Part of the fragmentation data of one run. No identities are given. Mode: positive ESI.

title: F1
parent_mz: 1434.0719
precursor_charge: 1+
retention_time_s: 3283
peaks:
692.7087 76.32
706.6479 14.87
716.5754 52.78
717.6652 69.73
718.7118 29.88
730.5950 8.01
741.9967 8.60
742.6747 100.00
756.6879 16.55
1375.2024 10.44

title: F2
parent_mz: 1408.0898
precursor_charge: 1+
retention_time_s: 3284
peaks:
691.9488 6.34
692.6090 100.00
706.6060 12.61
716.5831 71.39
717.5841 5.15
730.5563 12.34
875.6053 5.56
899.6683 7.29
1348.9778 5.21

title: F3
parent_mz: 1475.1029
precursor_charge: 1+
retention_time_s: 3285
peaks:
690.5967 53.86
692.5844 14.29
716.5826 96.88
717.6151 16.71
730.6389 13.06
758.6077 100.00
759.5920 18.93
782.5839 13.11
784.5859 76.95
785.5989 12.18

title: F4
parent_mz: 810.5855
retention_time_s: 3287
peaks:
184.0742 100.00
346.0115 5.95
426.4108 6.18
482.5570 8.92
628.6569 9.83
629.6882 25.59
630.7238 82.76
631.7821 9.83
648.7799 22.34
751.6842 7.42

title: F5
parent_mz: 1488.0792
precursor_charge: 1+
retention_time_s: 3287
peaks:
692.6583 28.17
703.6602 25.07
704.6318 65.14
716.6858 78.86
730.6248 31.01
742.6100 94.19
746.7025 64.40
772.4999 100.00
784.6711 84.33
967.6625 48.66

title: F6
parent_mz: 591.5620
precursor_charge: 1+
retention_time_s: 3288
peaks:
95.0842 35.61
97.1000 21.24
109.0997 27.01
111.1152 9.38
121.0995 20.01
123.1151 8.63
135.1148 20.23
282.2751 26.40
309.3219 100.00
310.3260 20.44

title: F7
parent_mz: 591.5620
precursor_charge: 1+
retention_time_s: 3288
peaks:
113.1330 15.58
141.0323 27.50
155.1255 11.91
183.1873 24.05
253.1932 45.99
265.2945 29.72
281.2786 10.74
309.3370 100.00
323.3422 19.25
536.4518 13.83

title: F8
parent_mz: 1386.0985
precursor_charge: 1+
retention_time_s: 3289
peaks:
692.6553 84.08
693.6316 100.00
694.6273 27.93
706.6350 14.86
707.6248 19.62
708.6816 4.12
875.6892 6.37
876.7053 9.74

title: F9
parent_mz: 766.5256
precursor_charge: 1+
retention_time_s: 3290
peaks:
91.0531 5.15
95.0843 7.99
109.0997 5.12
119.0840 6.73
121.0995 6.03
184.0706 100.00
203.1764 8.06
265.2489 7.63
339.2846 48.00
625.5096 51.71

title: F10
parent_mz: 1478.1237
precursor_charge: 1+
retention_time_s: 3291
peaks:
692.6389 99.27
693.6273 100.00
694.6227 18.64
707.6627 11.70
784.6668 60.64
785.6555 89.79
786.6416 21.09
798.7181 13.13
799.6586 17.19
968.7275 13.72

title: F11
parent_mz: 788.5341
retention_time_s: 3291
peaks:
184.1267 22.49
185.1195 17.69
504.2641 8.95
505.3846 11.83
603.5258 16.05
647.5840 100.00
669.3817 8.98
729.6628 45.61
745.5397 30.62
762.1970 14.49

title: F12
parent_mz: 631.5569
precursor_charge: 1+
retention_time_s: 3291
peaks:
93.0687 19.20
95.0843 100.00
97.0999 28.74
107.0841 16.85
109.0997 64.79
121.0994 25.88
123.1151 24.37
135.1149 21.53
161.1302 13.02
341.3002 32.96

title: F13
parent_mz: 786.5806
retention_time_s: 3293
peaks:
184.0266 100.00
185.0591 30.40
186.0506 10.93

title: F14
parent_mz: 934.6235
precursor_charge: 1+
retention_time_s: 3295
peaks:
485.2831 29.90
488.4346 30.88
530.4630 33.98
874.6171 47.29
875.7620 73.71
878.5487 68.00
879.5327 54.50
890.7227 30.85
916.9176 100.00
917.6198 35.81

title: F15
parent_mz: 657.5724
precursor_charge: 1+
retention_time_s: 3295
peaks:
93.0686 58.69
95.0843 90.92
97.0999 30.18
107.0841 42.72
109.0997 55.18
121.0994 48.97
123.1152 30.35
135.1148 34.81
205.1917 22.20
657.5713 100.00

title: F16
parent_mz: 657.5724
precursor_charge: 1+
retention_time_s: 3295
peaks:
145.0335 22.08
205.1969 32.84
267.2983 47.62
299.3019 28.04
317.2989 17.71
341.3410 100.00
369.3222 17.51
373.3299 78.09
374.4509 21.11
601.6226 24.41

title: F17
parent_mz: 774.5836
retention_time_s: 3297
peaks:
183.9950 100.00
184.9957 17.50
186.1060 11.92

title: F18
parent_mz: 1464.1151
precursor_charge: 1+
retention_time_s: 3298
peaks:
692.6492 100.00
706.6185 11.75
716.6457 18.81
717.6422 25.61
718.6445 28.54
746.6432 42.09
747.6591 27.37
772.6348 80.42
786.6918 16.32
955.7053 9.91

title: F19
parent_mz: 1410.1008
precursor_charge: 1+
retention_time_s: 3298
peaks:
692.6266 100.00
693.6163 55.13
694.6265 10.96
706.6205 13.60
707.6157 6.82
716.6499 32.67
717.6276 36.52
718.5822 59.72
731.6233 7.45
732.6168 9.41

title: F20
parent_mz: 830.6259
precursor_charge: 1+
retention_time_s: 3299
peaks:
184.1173 37.99
487.1939 10.85
516.2726 9.79
520.3910 21.98
534.3198 39.94
581.4497 11.38
647.6005 14.22
648.5577 10.95
771.5968 100.00
812.8987 10.33

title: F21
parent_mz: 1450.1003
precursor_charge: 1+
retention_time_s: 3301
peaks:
692.6339 100.00
706.6924 11.60
716.6021 5.53
718.6055 12.62
732.6052 10.41
733.6582 5.37
758.6364 69.68
772.6130 14.04
941.7302 12.33
1391.1609 6.21

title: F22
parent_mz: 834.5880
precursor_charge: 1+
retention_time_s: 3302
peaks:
184.0101 100.00
651.5671 4.15
652.6057 4.24
654.7509 8.82
733.0278 4.37
775.6796 8.70
789.7551 4.10
816.7056 4.35

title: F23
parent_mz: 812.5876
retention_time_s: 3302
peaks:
184.0001 100.00
185.0718 43.53
185.9573 10.86
207.9690 61.57
605.6375 82.86
627.5311 65.82
689.5439 13.77
714.6486 82.47
725.5612 94.82
753.5797 90.43

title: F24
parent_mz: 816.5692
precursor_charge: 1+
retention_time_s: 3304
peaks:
184.0702 100.00
358.3643 4.00
506.3527 4.91
550.4088 21.67
718.8658 5.25
728.5114 8.92
757.6647 36.57
798.3884 7.51

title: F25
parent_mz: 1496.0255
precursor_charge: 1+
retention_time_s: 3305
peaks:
364.2625 15.20
385.2938 11.35
607.5974 7.55
730.7039 5.55
748.5010 100.00
970.7607 14.11

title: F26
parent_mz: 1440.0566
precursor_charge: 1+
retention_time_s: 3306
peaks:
692.5776 87.11
693.6166 100.00
694.6133 27.56
719.6230 40.72
720.6941 34.40
721.5972 24.89
746.5830 42.65
747.6191 85.89
748.6666 21.39
930.7798 18.33

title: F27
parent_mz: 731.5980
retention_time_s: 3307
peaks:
184.0242 100.00
266.2960 17.35
267.2776 13.32
713.8275 4.10

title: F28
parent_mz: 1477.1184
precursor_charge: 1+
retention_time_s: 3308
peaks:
692.6057 100.00
693.6129 28.66
706.6389 12.95
718.6321 73.14
719.6130 18.81
758.6017 49.19
759.5911 20.30
784.6309 79.54
785.6484 26.64
798.6228 14.75

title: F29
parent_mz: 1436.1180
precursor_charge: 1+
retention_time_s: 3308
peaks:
716.6519 14.01
717.6752 16.65
718.6501 100.00
719.6294 27.00
720.6849 5.74
732.6801 13.76
901.7185 8.89

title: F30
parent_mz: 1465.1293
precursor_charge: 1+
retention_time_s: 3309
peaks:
692.5926 93.60
693.5946 100.00
718.6403 82.32
719.6378 77.64
720.6357 25.76
746.5896 47.29
747.6084 73.00
772.6490 71.24
773.6355 97.75
774.6239 24.68

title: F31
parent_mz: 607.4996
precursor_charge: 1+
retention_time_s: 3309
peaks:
135.0769 4.77
261.2850 4.77
265.2352 9.05
266.2900 18.84
267.3012 11.60
268.2962 7.38
269.3075 5.24
279.2175 100.00
533.6093 7.46
589.6049 9.10

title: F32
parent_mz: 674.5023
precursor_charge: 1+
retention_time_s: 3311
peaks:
311.2229 22.74
336.2478 7.85
364.2370 100.00
390.2586 7.72
656.5126 15.52

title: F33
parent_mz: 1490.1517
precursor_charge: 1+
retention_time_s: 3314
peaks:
716.5880 12.07
717.6619 12.55
718.6554 100.00
732.6763 15.10
742.6473 5.05
772.6300 83.59
773.6656 15.97
786.6713 17.35
955.6873 13.39
1431.2094 7.44

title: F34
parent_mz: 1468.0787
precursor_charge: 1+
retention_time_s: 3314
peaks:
693.6311 61.67
694.6342 69.43
719.5978 100.00
720.6346 72.31
721.7440 63.57
747.6974 60.94
748.6878 68.41
749.6769 49.27
773.6202 58.54
774.6937 49.56

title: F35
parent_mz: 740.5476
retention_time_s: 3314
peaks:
146.9797 24.74
184.0707 16.41
535.5010 34.64
557.4822 15.94
599.4946 4.27
681.4730 100.00
740.5453 29.52

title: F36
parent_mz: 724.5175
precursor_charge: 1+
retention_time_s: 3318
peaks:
93.0686 55.91
95.0843 66.65
107.0841 43.53
119.0839 40.53
121.0994 49.39
129.0528 50.98
133.0992 40.38
266.2802 100.00
361.2685 72.75
364.2558 46.48

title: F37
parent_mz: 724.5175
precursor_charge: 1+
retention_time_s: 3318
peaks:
147.0544 11.12
360.3594 36.44
578.9061 65.06
600.5840 50.52
627.5171 57.49
669.3563 100.00

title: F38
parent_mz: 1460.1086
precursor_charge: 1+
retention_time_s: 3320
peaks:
692.5990 30.05
693.6230 29.88
716.6216 12.10
718.6160 100.00
732.7437 11.16
742.6479 81.88
744.6511 10.71
756.7642 15.34
766.6180 17.09
767.6581 22.23

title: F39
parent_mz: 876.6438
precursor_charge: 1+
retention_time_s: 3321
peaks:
691.7251 17.63
693.5029 27.51
714.7366 31.98
779.5009 27.71
789.5858 39.89
794.8491 19.29
817.6086 100.00
854.9985 35.79
858.6248 24.10
865.1761 72.36

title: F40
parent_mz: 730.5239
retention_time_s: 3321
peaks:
184.0706 100.00
266.2804 49.90
589.5101 42.87

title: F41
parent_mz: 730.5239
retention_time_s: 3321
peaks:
183.9923 20.91
266.2171 100.00
267.2267 26.71
268.2961 15.49
420.3403 11.55
421.2703 11.13
589.7487 8.23
605.5786 44.68
606.6149 60.79
688.6370 5.94

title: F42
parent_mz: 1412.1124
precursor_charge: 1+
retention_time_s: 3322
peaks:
692.5973 87.74
693.6021 86.38
694.6676 23.13
706.6409 12.50
707.6509 14.81
718.6182 92.09
719.6571 100.00
720.7079 21.98
732.5957 12.12
733.6721 14.33

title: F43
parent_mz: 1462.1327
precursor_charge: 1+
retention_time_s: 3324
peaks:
718.6429 100.00
719.6279 56.54
720.6163 9.16
732.6561 13.40
733.6611 7.34
742.6595 38.13
743.6700 38.96
744.6462 52.98
757.6598 9.00
758.7021 7.82

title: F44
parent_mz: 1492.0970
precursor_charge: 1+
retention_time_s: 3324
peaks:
718.6661 100.00
719.6324 96.88
720.6616 19.78
734.6757 12.06
772.6415 64.70
773.6399 85.40
774.7013 23.23
786.6359 13.55
787.6893 15.53
956.7697 13.68

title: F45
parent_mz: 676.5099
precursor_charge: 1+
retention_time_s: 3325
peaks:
95.0843 21.52
97.0997 13.33
121.0998 16.08
135.1147 25.78
184.0710 31.74
266.2802 20.08
267.2842 33.33
311.2538 73.83
312.2571 100.00
313.2594 54.69

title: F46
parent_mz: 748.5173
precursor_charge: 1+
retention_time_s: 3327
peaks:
184.0930 100.00
185.1872 17.82
186.1792 6.77
364.2823 58.64
365.2435 16.43
385.3727 31.10
386.3986 15.28
390.3192 4.40
704.7887 22.57
731.6062 34.06

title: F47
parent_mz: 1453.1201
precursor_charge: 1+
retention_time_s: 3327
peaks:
718.6024 100.00
719.5972 31.59
732.6414 11.81
733.8073 6.38
734.6064 59.62
735.5961 20.15
748.6062 12.29
749.6635 4.49
917.6326 8.94

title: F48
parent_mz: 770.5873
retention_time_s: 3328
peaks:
183.9763 100.00
184.9744 29.44
185.9588 11.67
629.5853 8.07
647.5469 4.48
711.6956 4.16
727.5476 29.52

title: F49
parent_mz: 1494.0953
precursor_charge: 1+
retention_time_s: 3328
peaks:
718.6019 30.52
719.6312 62.16
720.6060 44.12
734.6352 100.00
735.6305 75.10
758.6188 74.66
759.5824 63.18
760.6580 78.56
773.6250 59.91
774.6359 48.00

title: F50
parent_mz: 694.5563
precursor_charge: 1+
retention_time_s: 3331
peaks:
184.0704 100.00
185.0741 25.34
186.0748 11.93

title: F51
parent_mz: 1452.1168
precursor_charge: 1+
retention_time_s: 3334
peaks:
718.6047 100.00
719.4550 5.26
732.6642 11.94
734.6010 58.69
748.6340 14.44
917.6584 8.09

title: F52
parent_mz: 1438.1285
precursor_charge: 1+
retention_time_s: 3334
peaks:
718.6500 92.92
719.6310 100.00
720.6172 20.37
732.6199 13.71
733.6284 17.03
734.6931 5.07
901.6923 6.12
902.6681 8.92
1378.1218 4.64

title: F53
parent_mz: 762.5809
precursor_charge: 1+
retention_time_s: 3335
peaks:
184.0904 100.00
185.0460 47.34
186.0149 4.68
464.3386 4.41
498.1979 4.29
511.7405 4.94
522.3613 4.01
638.6871 4.44
719.5541 4.33

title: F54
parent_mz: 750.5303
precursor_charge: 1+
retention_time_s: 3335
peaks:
184.0703 100.00
185.0738 21.25
186.0750 15.09
198.0854 16.32
354.2746 11.00
361.2693 24.01
385.2684 12.54
386.2717 26.86
387.2774 20.57
609.5134 25.68

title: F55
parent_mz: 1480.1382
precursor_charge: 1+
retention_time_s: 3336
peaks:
718.6595 89.01
719.6418 100.00
720.6365 21.33
734.6787 22.56
735.6592 22.69
744.6734 30.47
745.6792 38.55
760.6848 59.38
761.6583 72.95
762.6788 19.01

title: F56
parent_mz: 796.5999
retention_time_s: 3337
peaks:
184.0125 100.00
185.0232 23.89
186.0091 10.65
737.5710 4.17
753.6301 15.55

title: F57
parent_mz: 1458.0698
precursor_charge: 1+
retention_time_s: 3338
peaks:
681.5034 34.40
716.9725 40.38
717.7496 27.83
740.6542 29.86
741.6600 61.67
742.6373 100.00
743.7178 36.38
767.7528 24.52
768.6750 25.76
769.8586 25.56

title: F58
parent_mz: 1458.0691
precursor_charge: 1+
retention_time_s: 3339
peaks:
690.7549 8.08
692.4535 7.64
721.6879 7.21
730.7442 5.44
734.6628 100.00
737.6419 7.43
740.6890 25.88
742.7532 14.32
751.6938 5.29
925.7662 7.70

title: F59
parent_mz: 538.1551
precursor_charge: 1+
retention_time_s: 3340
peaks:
149.0427 100.00
151.0393 27.73
281.0469 66.55
282.0476 29.39
283.0441 71.78
299.0573 73.54
300.0577 36.62
301.0547 85.55
346.9688 34.38
417.0285 60.25

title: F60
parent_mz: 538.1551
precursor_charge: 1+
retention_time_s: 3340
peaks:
281.0437 8.48
282.0277 4.78
283.0431 11.42
505.1479 38.40
520.2361 4.48
521.1625 100.00

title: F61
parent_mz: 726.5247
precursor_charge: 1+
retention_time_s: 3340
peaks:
91.0530 33.20
95.0843 41.67
105.0684 33.20
119.0839 43.58
266.2802 46.56
267.2837 45.02
361.2683 58.94
362.2717 100.00
363.2747 62.89
365.2593 53.08

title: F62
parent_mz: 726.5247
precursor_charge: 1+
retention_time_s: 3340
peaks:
361.1877 35.64
362.2191 62.94
364.3143 71.88
365.3320 100.00
366.2729 25.12
627.5570 19.96
667.5204 62.01
707.6549 63.62
708.6984 61.82
710.1101 17.60

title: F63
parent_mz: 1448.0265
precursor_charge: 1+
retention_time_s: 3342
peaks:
361.3534 7.62
364.2803 28.47
704.5245 18.46
718.6562 6.09
724.5356 100.00
730.6888 15.03
743.6376 9.67
744.5402 22.66
928.7699 6.46
946.8824 20.59

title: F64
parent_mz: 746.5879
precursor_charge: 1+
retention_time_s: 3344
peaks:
184.0324 100.00
185.0016 20.41
186.0174 4.17
605.5126 8.51
703.4833 36.35

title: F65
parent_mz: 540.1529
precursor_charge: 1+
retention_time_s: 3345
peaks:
149.0425 94.38
151.0392 67.68
283.0437 75.39
284.0442 30.64
285.0407 36.77
301.0544 100.00
302.0549 35.35
303.0517 40.92
346.9686 33.64
348.9660 32.91

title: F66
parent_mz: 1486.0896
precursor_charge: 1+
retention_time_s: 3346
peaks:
718.5958 100.00
732.6591 10.44
742.6725 31.74
744.6810 47.46
760.7767 20.98
761.6718 42.77
762.7715 21.12
768.6542 89.06
782.7893 13.11
1427.3425 10.83

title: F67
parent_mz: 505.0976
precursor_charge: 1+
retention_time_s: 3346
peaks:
149.0425 100.00
151.0388 22.23
167.0523 19.14
281.0460 25.34
282.0474 13.56
283.0433 30.91
299.0565 29.08
301.0535 38.23
346.9684 29.15
417.0270 21.41

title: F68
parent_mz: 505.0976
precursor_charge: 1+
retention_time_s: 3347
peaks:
221.1101 17.32
223.1431 10.95
281.0064 75.44
282.0542 32.06
283.0975 100.00
301.1978 7.33
343.0543 21.88
415.0865 12.30
416.0640 7.68
417.0667 59.08

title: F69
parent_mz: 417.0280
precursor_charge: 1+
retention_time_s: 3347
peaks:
326.9618 9.09
328.9589 33.25
344.9706 14.47
345.9714 13.40
346.9686 100.00
347.9679 15.44
417.0260 13.81

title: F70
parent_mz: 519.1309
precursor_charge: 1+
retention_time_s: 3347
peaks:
149.0425 76.51
167.0528 16.41
221.0817 13.42
223.0607 8.89
281.0466 90.14
299.0569 100.00
341.0116 7.35
344.9718 33.72
359.0224 11.34
415.0294 22.28

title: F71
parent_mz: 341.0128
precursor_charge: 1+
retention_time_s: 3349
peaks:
324.9817 30.93
325.9828 1.89
341.0130 100.00

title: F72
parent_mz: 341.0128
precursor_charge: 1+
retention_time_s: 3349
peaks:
215.1303 5.63
324.9723 100.00
325.9814 30.77

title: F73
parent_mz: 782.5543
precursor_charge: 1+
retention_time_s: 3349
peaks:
146.9796 100.00
184.0704 6.70
577.5100 43.41
599.4914 68.36
723.4818 19.20
782.5538 8.09

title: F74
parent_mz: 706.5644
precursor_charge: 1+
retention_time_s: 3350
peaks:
184.0789 48.29
266.2913 58.89
267.2873 4.49
420.3456 5.16
583.6672 3.20
706.5682 100.00

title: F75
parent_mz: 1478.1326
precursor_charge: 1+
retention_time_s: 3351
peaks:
718.6067 100.00
719.6161 36.40
732.6171 10.91
734.6091 10.52
744.6601 14.77
745.6153 6.32
760.6086 66.11
761.6449 27.10
774.6379 13.09
943.6278 9.28

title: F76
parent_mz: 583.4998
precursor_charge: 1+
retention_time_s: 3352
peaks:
91.0530 24.26
93.0687 32.64
95.0843 45.34
97.0636 31.45
107.0840 27.88
109.0995 23.55
121.0995 36.33
135.1150 20.01
279.2641 100.00
583.5025 22.51

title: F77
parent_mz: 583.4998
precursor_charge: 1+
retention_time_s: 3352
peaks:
137.1440 69.82
158.8671 48.35
187.0374 42.12
267.2640 38.13
285.1262 66.26
385.7574 100.00
387.7249 82.44
396.8241 93.40
526.4279 87.12
570.0909 83.45

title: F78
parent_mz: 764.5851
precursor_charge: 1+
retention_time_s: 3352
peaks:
184.0705 100.00
185.0740 43.92
186.0748 44.82
187.0785 10.49

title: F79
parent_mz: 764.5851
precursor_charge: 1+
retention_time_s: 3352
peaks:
184.0069 100.00
185.0809 95.21
186.0731 76.86
187.0673 7.93
306.2666 5.25
466.2700 6.48
507.3702 4.89
559.5748 4.90
705.6005 55.52
721.4006 5.19

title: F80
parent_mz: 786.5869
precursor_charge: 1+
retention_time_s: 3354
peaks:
184.0477 100.00
282.3441 9.65
367.2240 9.11
503.2719 19.57
521.7214 15.76
522.3650 15.48
603.6202 12.26
663.5476 44.38
727.7001 19.69

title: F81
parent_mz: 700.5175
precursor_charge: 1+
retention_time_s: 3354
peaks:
95.0843 5.44
266.2802 6.45
311.2537 42.75
337.2690 100.00
339.2841 7.21
364.2560 15.23
390.2712 6.20

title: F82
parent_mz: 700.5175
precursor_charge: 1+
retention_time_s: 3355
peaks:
337.3358 22.83
362.3742 6.24
364.3296 100.00
390.3548 27.81
682.7032 14.66

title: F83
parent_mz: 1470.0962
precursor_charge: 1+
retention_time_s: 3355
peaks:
101.8729 5.10
104.1047 4.49
124.9979 7.70
184.0704 100.00
185.0742 18.65
186.0759 5.71
671.4463 4.39
977.8616 4.30
1298.1129 13.75
1298.5101 11.32

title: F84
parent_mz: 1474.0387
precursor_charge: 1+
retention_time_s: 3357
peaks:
184.0703 100.00
464.4150 4.98
582.3484 4.76
679.8286 4.68
790.3162 5.54
985.8485 4.72
1086.7426 4.98
1262.5549 5.51
1297.3966 12.99
1298.3878 11.69

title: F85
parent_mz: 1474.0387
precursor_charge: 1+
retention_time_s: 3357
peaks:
706.7639 38.11
707.7513 38.31
724.7227 20.07
730.7357 63.92
744.7208 100.00
745.7130 41.38
758.6388 26.98
768.6826 86.13
769.7533 18.47
782.6992 16.49

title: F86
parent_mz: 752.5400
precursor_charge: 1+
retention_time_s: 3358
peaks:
91.0530 30.25
93.0687 26.03
95.0843 29.81
119.0839 29.37
362.2716 49.00
363.2749 29.20
387.2837 53.56
388.2875 100.00
389.2901 64.75
391.2745 24.51

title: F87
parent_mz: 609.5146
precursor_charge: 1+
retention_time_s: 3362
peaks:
171.0993 42.76
279.2892 100.00
305.3469 48.28
343.3257 55.82
356.9065 29.23
427.2013 32.33
439.4671 40.61
467.4784 37.02
535.6080 79.53
591.5881 48.25

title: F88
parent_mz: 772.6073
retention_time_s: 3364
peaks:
184.0300 96.97
185.0395 17.29
186.0261 6.23
386.2678 6.65
412.2413 8.65
631.5427 17.81
649.5873 8.45
729.5249 100.00

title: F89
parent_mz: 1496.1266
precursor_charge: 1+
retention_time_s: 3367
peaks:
734.6118 74.12
735.6087 100.00
736.7107 10.10
749.8019 10.30
760.5951 71.34
761.6348 87.89
762.6951 12.92
774.7659 24.61
775.7039 12.59
1436.1395 11.49

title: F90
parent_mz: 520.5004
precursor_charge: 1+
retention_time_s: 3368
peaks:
252.2651 12.27
253.2686 11.52
264.2649 92.77
265.2684 100.00
282.2751 20.01
283.2786 21.51
503.4934 4.20

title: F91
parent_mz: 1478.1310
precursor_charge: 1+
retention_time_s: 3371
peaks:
717.8441 8.39
718.6386 100.00
732.6329 10.22
744.6561 5.87
760.6215 72.95
761.6121 4.67
774.6451 12.92
943.6908 10.20
1419.1840 5.31

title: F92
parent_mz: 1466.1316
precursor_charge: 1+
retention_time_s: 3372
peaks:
629.9138 10.01
706.6697 100.00
720.7783 14.93
734.8555 6.04
760.6255 63.09
761.6537 11.24
884.5437 9.15
885.6913 7.60
943.8473 11.61
944.7057 7.73

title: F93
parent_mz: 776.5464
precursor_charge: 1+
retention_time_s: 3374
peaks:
91.0531 8.62
93.0687 10.18
95.0843 11.35
119.0840 9.99
184.0706 78.71
185.0739 9.53
198.0860 15.83
292.2956 22.71
387.2842 100.00
390.2717 21.20

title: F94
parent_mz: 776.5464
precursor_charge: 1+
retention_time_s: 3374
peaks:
198.1166 29.88
199.1926 11.34
341.2396 7.08
387.3328 54.35
388.0884 8.09
390.3468 100.00
391.2645 10.55
548.6169 7.23
758.6283 19.57

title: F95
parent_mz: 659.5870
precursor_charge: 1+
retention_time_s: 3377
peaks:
93.0686 12.88
95.0843 89.94
97.0999 29.25
109.0997 58.50
111.1152 16.48
121.0994 25.56
123.1151 29.59
135.1148 18.68
137.1305 13.39
659.5873 100.00

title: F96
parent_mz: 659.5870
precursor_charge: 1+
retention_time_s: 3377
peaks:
161.2101 24.28
205.2024 62.99
249.2116 25.91
265.3121 31.54
301.2915 100.00
319.3905 60.62
321.3696 39.96
341.3881 99.60
375.3205 40.41
585.5535 56.80

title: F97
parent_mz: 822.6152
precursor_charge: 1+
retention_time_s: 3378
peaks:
184.0099 100.00
185.0494 17.18
185.9723 11.98
507.2244 7.21
510.6936 5.67
566.3188 6.06
639.5840 85.16
763.4935 43.85

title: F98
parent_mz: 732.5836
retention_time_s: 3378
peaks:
183.9794 11.11
292.2423 8.60
586.4271 8.23
587.6189 53.91
608.6068 28.54
609.6510 100.00
676.2081 4.77
723.6193 7.53

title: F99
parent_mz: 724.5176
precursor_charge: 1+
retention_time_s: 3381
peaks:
91.0531 13.09
95.0843 13.37
119.0839 21.20
121.0995 12.18
129.0528 15.20
133.0992 15.23
203.1762 21.45
266.2804 24.05
361.2687 100.00
364.2560 42.94

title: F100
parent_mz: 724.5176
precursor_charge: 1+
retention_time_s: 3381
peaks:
199.1574 7.42
361.3196 12.01
364.4039 100.00
578.9519 5.73
599.6354 6.88
600.6638 60.79
681.6432 9.13
706.6266 18.19
707.5088 4.28

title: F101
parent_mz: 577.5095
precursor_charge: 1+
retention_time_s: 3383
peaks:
95.0844 68.75
97.1000 28.10
109.0998 48.56
111.1154 15.27
121.0996 26.54
123.1152 21.80
135.1149 26.68
239.2335 14.90
265.2489 23.91
577.5104 100.00

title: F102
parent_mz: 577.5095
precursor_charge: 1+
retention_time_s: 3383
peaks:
149.1838 8.98
153.1002 11.06
165.1081 7.72
191.0629 13.99
237.2967 23.59
239.2271 58.73
247.3063 17.55
265.2671 100.00
266.3321 48.20
503.4902 24.64

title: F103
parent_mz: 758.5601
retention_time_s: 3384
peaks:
184.0952 15.14
292.2822 100.00
446.4706 6.45
612.4939 11.27
634.7430 23.89
639.8820 6.20

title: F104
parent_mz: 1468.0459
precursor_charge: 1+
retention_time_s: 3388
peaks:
484.4277 12.56
702.5117 14.06
706.6111 34.03
707.7146 83.79
733.8571 15.81
734.6870 43.43
747.0796 9.15
760.9347 42.24
761.7604 100.00
912.5002 14.75

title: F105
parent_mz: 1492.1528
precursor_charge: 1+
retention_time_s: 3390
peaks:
706.6559 67.14
720.7140 11.16
731.5273 12.03
732.6875 100.00
734.6814 19.20
760.5777 43.87
774.5880 48.29
786.7504 82.62
800.6019 11.02
915.6387 11.94

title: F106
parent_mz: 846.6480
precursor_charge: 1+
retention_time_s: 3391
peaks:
184.0328 25.30
237.7856 23.25
342.0957 36.81
436.2933 23.13
504.4968 100.00
512.7124 29.71
738.9197 26.95
787.6592 28.31
822.0726 25.06
828.9849 92.29

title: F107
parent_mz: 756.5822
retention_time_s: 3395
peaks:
184.0506 24.51
487.8622 10.71
573.5353 19.10
611.6448 13.38
615.3406 6.54
631.4204 11.93
632.4990 40.80
633.5902 75.63
657.8265 12.32
697.4706 100.00

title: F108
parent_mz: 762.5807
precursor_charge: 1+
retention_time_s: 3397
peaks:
184.0137 100.00
185.0163 28.71
186.0799 11.32
378.2606 25.37
385.3333 9.06
744.5831 5.14

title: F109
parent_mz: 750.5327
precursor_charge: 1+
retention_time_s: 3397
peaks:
93.0686 16.04
95.0843 17.61
119.0839 21.26
184.0705 98.78
185.0740 18.02
203.1763 20.96
292.2954 18.82
361.2686 100.00
387.2840 86.13
390.2713 42.68

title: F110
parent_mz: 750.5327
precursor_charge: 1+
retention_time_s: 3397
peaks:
361.2719 22.52
364.2512 34.96
387.3030 15.80
390.2799 100.00
626.5299 5.01
732.5698 16.89

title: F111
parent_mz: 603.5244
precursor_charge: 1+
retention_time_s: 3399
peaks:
95.0843 52.25
97.0999 28.59
109.0998 37.38
111.1153 15.71
121.0995 34.67
135.1149 34.30
149.1303 17.48
247.2384 15.94
265.2487 41.70
603.5256 100.00

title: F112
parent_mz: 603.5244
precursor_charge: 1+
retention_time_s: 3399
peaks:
135.0981 5.11
149.1854 4.81
163.0549 5.48
165.0829 4.86
247.1965 21.69
265.1958 100.00
266.2130 8.31
321.2768 37.00
529.5394 21.69
547.5619 5.53

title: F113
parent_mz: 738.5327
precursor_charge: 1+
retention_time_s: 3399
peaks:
95.0843 12.51
119.0840 17.93
121.0995 11.47
129.0529 12.59
133.0993 13.18
184.0706 23.66
203.1764 21.14
280.2961 20.64
361.2689 100.00
378.2715 40.55

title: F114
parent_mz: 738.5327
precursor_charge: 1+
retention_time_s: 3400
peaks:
186.0820 31.03
364.4252 36.33
378.3241 31.01
482.2507 45.08
558.7131 73.19
576.6566 100.00
614.4839 62.58
683.5487 24.88
709.5574 37.70
727.0645 43.14

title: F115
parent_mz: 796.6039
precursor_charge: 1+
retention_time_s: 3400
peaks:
184.0188 100.00
184.9960 32.81
186.0457 4.18
653.5426 11.30
654.5956 15.05
655.5802 75.39
737.3334 15.72
778.6423 4.64

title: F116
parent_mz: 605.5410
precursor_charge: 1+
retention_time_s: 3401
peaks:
93.0686 24.76
95.0843 100.00
97.0999 45.04
107.0841 20.25
109.0997 57.37
111.1153 19.06
121.0995 47.83
123.1151 22.05
135.1148 40.16
149.1303 16.92

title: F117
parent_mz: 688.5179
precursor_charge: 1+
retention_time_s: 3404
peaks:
95.0843 21.02
97.0999 14.25
109.0997 11.76
121.0994 18.57
135.1148 17.96
252.2646 9.61
266.2800 28.12
325.2690 100.00
339.2841 36.52
364.2556 14.25

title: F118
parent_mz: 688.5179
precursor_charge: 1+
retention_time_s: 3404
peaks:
325.2776 22.50
339.3290 11.24
350.2491 29.03
364.2783 100.00
378.3130 9.52
670.6724 20.30

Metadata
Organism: Homo sapiens
Instrument: LTQ Orbitrap Velos
This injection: treatment: mock infection; strain: Calu-3; time: 12 h; material: cultured lung cells, lipid extract; extract: MPLEx chloroform/methanol, organic phase (lipids); method: lipidomics LC-MS/MS, positive mode, C18 column, LTQ Orbitrap Velos
Title: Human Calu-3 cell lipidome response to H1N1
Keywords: omics, lipidomics, H7N9
